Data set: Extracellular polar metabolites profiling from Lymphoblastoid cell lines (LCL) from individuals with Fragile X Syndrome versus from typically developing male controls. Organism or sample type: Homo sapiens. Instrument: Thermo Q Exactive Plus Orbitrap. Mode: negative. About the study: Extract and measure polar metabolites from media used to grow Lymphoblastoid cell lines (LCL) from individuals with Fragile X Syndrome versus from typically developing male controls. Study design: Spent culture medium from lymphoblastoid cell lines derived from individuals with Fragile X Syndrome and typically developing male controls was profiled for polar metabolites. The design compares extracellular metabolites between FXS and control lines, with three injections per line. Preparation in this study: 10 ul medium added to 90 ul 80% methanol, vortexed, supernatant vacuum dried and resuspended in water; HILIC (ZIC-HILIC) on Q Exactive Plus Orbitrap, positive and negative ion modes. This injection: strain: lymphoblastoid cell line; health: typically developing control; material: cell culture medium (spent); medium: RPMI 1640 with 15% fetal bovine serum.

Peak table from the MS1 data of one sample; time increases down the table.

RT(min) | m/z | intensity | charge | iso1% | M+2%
12.42 | 239.871 | 4.7e4 | - | - | -
12.45 | 238.870 | 9.0e4 | - | - | -
12.49 | 117.927 | 3.9e5 | - | - | -
12.49 | 236.870 | 5.3e4 | - | - | -
12.52 | 203.088 | 8.7e4 | - | - | -
12.52 | 287.039 | 5.5e4 | - | - | -
12.57 | 115.919 | 1.0e5 | - | - | -
12.57 | 243.081 | 4.6e4 | - | - | -
12.59 | 313.186 | 2.1e5 | 1 | 15 | -
12.59 | 265.057 | 1.7e5 | 1 | 9 | -
12.59 | 185.090 | 1.3e5 | - | - | -
12.59 | 100.932 | 9.8e4 | - | - | -
12.59 | 291.055 | 4.8e4 | - | - | -
12.61 | 92.024 | 3.7e5 | - | - | -
12.61 | 124.050 | 2.5e5 | - | - | -
12.61 | 172.062 | 2.2e5 | - | - | -
12.61 | 230.075 | 1.9e5 | - | - | -
12.61 | 216.088 | 1.6e5 | - | - | -
12.61 | 164.045 | 1.4e5 | - | - | -
12.61 | 94.003 | 1.2e5 | - | - | -
12.61 | 178.061 | 9.8e4 | - | - | -
12.61 | 135.030 | 9.5e4 | - | - | -
12.61 | 134.071 | 8.4e4 | - | - | -
12.61 | 162.077 | 8.4e4 | - | - | -
12.61 | 193.072 | 8.3e4 | - | - | -
12.61 | 133.059 | 8.3e4 | - | - | -
12.61 | 203.057 | 7.9e4 | - | - | -
12.61 | 165.077 | 6.4e4 | - | - | -
12.61 | 143.035 | 6.1e4 | - | - | -
12.61 | 112.050 | 6.0e4 | - | - | -
12.61 | 244.084 | 5.7e4 | - | - | -
12.61 | 219.088 | 5.6e4 | - | - | -
12.61 | 118.003 | 5.6e4 | - | - | -
12.61 | 117.045 | 5.3e4 | - | - | -
12.61 | 223.073 | 5.1e4 | - | - | -
12.61 | 104.024 | 5.0e4 | - | - | -
12.61 | 218.068 | 4.9e4 | - | - | -
12.66 | 146.094 | 8.0e4 | - | - | -
12.66 | 147.101 | 4.9e4 | - | - | -
12.69 | 136.050 | 4.4e5 | - | - | -
